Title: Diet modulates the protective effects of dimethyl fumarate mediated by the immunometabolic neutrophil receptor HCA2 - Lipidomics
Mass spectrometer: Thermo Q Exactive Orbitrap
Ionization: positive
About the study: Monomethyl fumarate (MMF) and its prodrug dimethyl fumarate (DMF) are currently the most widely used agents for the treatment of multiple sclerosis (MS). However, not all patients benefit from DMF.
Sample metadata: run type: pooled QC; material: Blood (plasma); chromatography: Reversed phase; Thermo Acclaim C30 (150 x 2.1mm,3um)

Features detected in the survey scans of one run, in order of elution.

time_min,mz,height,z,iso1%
21.36,1351.2034,4.7e6,1,98
21.36,942.8479,4.2e6,1,74
21.36,886.8223,3.4e6,1,49
21.36,589.5546,2.5e6,-,-
21.36,835.7944,1.5e6,-,-
21.36,891.7776,1.2e6,-,-
21.40,961.8192,3.2e6,1,70
21.40,678.6188,1.4e6,-,-
21.45,982.8782,4.8e6,1,56
21.45,2592.3180,4.7e6,-,-
21.45,1327.2013,4.2e6,1,108
21.45,1344.1560,4.2e6,1,89
21.45,1988.7863,2.4e6,-,-
21.45,1559.3716,1.8e6,-,-
21.45,1987.7828,1.1e6,-,-
21.45,628.3734,7.7e5,-,-
21.45,661.6678,5.7e5,-,-
21.45,912.8372,4.5e5,-,-
21.49,257.2257,3.4e6,-,-
21.49,273.2571,3.1e6,1,22
21.49,328.7963,2.7e6,-,-
21.49,313.2883,2.7e6,-,-
21.49,327.3036,2.1e6,-,-
21.49,1242.1159,1.5e6,1,79
21.49,258.2290,1.2e6,-,-
21.49,260.2447,1.1e6,-,-
21.49,386.3770,8.3e5,-,-
21.49,1288.1763,5.4e5,-,-
21.54,369.3703,4.8e6,-,-
21.54,1859.7208,4.0e6,1,142
21.54,2617.3252,2.3e6,1,203
21.54,663.4536,1.4e6,-,-
21.54,285.2570,1.3e6,-,-
21.54,671.5260,1.2e6,-,-
21.54,301.2882,8.7e5,-,-
21.54,687.5469,8.0e5,1,53
21.54,367.3355,7.0e5,-,-
21.58,836.8055,4.9e6,1,64
21.58,1043.9516,4.7e6,1,84
21.58,866.8161,4.5e6,1,55
